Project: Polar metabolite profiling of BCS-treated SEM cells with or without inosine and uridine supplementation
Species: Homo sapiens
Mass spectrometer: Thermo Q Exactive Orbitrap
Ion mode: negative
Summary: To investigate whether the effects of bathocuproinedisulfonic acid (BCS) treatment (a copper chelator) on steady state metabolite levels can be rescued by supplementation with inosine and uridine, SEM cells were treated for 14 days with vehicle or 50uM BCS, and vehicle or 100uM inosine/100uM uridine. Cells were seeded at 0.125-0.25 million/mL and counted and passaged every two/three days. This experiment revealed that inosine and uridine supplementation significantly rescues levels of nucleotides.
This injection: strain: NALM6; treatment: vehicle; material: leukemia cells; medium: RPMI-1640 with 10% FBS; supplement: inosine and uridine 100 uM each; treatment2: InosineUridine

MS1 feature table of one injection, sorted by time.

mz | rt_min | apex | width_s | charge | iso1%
151.041 | 2.58 | 1.6e5 | 10 | - | -
338.973 | 2.58 | 1.5e5 | 6 | - | -
185.119 | 2.58 | 1.3e5 | 16 | - | -
115.041 | 2.60 | 3.6e5 | 14 | - | -
211.098 | 2.60 | 3.3e5 | 15 | - | -
101.061 | 2.60 | 3.2e5 | 20 | - | -
241.036 | 2.60 | 1.9e5 | 8 | - | -
159.104 | 2.60 | 1.6e5 | 23 | - | -
200.003 | 2.60 | 1.1e5 | 8 | - | -
186.114 | 2.62 | 1.2e6 | 17 | - | -
147.058 | 2.62 | 4.3e5 | 9 | - | -
426.953 | 2.62 | 2.3e5 | 10 | - | -
74.025 | 2.62 | 1.8e5 | 24 | - | -
812.548 | 2.62 | 1.7e5 | 10 | - | -
127.078 | 2.62 | 1.6e5 | 16 | - | -
147.021 | 2.64 | 5.8e5 | 29 | - | -
310.003 | 2.64 | 4.8e5 | 14 | - | -
172.000 | 2.64 | 2.1e5 | 14 | - | -
157.052 | 2.64 | 2.0e5 | 6 | - | -
129.032 | 2.64 | 1.9e5 | 16 | - | -
185.987 | 2.64 | 1.6e5 | 21 | - | -
178.052 | 2.64 | 1.5e5 | 12 | - | -
447.974 | 2.64 | 1.5e5 | 12 | - | -
240.034 | 2.64 | 1.2e5 | 9 | - | -
122.008 | 2.66 | 2.6e5 | 31 | - | -
161.010 | 2.66 | 1.8e5 | 31 | - | -
850.613 | 2.66 | 1.5e5 | 13 | - | -
533.992 | 2.66 | 1.3e5 | 8 | - | -
266.013 | 2.66 | 1.1e5 | 9 | - | -
397.947 | 2.68 | 1.5e6 | 22 | - | -
503.981 | 2.68 | 6.4e5 | 24 | - | -
170.003 | 2.68 | 6.0e5 | 15 | - | -
150.003 | 2.68 | 5.3e5 | 39 | - | -
122.026 | 2.68 | 3.2e5 | 46 | - | -
244.046 | 2.68 | 2.7e5 | 14 | - | -
158.083 | 2.68 | 2.0e5 | 23 | - | -
93.035 | 2.68 | 1.6e5 | 15 | - | -
749.535 | 2.68 | 1.3e5 | 9 | - | -
761.987 | 2.68 | 9.3e4 | 7 | - | -
161.991 | 2.70 | 3.4e5 | 32 | - | -
123.058 | 2.70 | 1.6e5 | 9 | - | -
187.118 | 2.70 | 1.2e5 | 17 | - | -
121.031 | 2.72 | 1.8e6 | 18 | 1 | 12
446.971 | 2.72 | 6.6e5 | 16 | - | -
91.022 | 2.72 | 5.6e5 | 12 | - | -
181.993 | 2.72 | 5.1e5 | 16 | - | -
339.029 | 2.72 | 4.8e5 | 16 | - | -
149.001 | 2.72 | 1.7e5 | 13 | - | -
384.963 | 2.72 | 1.6e5 | 8 | - | -
122.004 | 2.72 | 1.5e5 | 12 | - | -
229.036 | 2.72 | 1.5e5 | 6 | - | -
132.869 | 2.72 | 1.3e5 | 14 | - | -
212.998 | 2.72 | 1.2e5 | 7 | - | -
173.047 | 2.72 | 1.0e5 | 16 | - | -
179.996 | 2.73 | 1.0e6 | 32 | - | -
734.009 | 2.73 | 6.8e5 | 17 | - | -
134.049 | 2.73 | 6.1e5 | 16 | - | -
322.980 | 2.73 | 3.1e5 | 17 | - | -
398.951 | 2.73 | 2.4e5 | 15 | - | -
482.255 | 2.73 | 2.2e5 | 6 | - | -
399.943 | 2.73 | 2.1e5 | 13 | - | -
763.037 | 2.73 | 1.9e5 | 7 | - | -
337.980 | 2.73 | 1.9e5 | 14 | - | -
368.966 | 2.75 | 2.3e5 | 18 | - | -
751.552 | 2.75 | 1.7e5 | 10 | - | -
353.049 | 2.77 | 7.4e5 | 14 | 1 | 21
413.942 | 2.77 | 4.4e5 | 25 | - | -
423.224 | 2.77 | 2.0e5 | 9 | - | -
462.900 | 2.77 | 1.4e5 | 6 | - | -
98.967 | 2.77 | 1.1e5 | 16 | - | -
180.989 | 2.79 | 6.4e5 | 37 | - | -
219.042 | 2.79 | 2.4e5 | 13 | - | -
152.036 | 2.79 | 1.8e5 | 9 | - | -
363.978 | 2.79 | 1.7e5 | 7 | - | -
776.553 | 2.79 | 1.1e5 | 8 | - | -
98.025 | 2.81 | 2.4e5 | 24 | - | -
91.178 | 2.81 | 1.1e5 | 15 | - | -
820.971 | 2.83 | 3.2e5 | 16 | - | -
184.980 | 2.83 | 2.5e5 | 14 | - | -
365.992 | 2.83 | 1.8e5 | 6 | - | -
289.023 | 2.83 | 1.6e5 | 6 | - | -
224.978 | 2.83 | 1.5e5 | 13 | - | -
130.060 | 2.83 | 1.2e5 | 9 | - | -
83.014 | 2.85 | 1.2e6 | 10 | - | -
149.999 | 2.85 | 5.7e5 | 13 | - | -
144.031 | 2.85 | 4.3e5 | 13 | - | -
306.995 | 2.85 | 2.5e5 | 9 | - | -
71.890 | 2.85 | 2.0e5 | 8 | - | -
334.002 | 2.85 | 2.0e5 | 10 | - | -
178.997 | 2.85 | 1.9e5 | 13 | - | -
122.996 | 2.85 | 1.4e5 | 13 | - | -
94.995 | 2.87 | 3.6e5 | 15 | - | -
442.932 | 2.87 | 3.6e5 | 10 | - | -
176.040 | 2.87 | 3.3e5 | 16 | - | -
84.009 | 2.87 | 2.7e5 | 15 | - | -
87.009 | 2.87 | 2.6e5 | 8 | - | -
870.591 | 2.87 | 2.5e5 | 12 | - | -
135.972 | 2.87 | 2.1e5 | 10 | - | -
426.913 | 2.89 | 1.2e6 | 12 | - | -
855.890 | 2.89 | 6.4e5 | 9 | 1 | 83
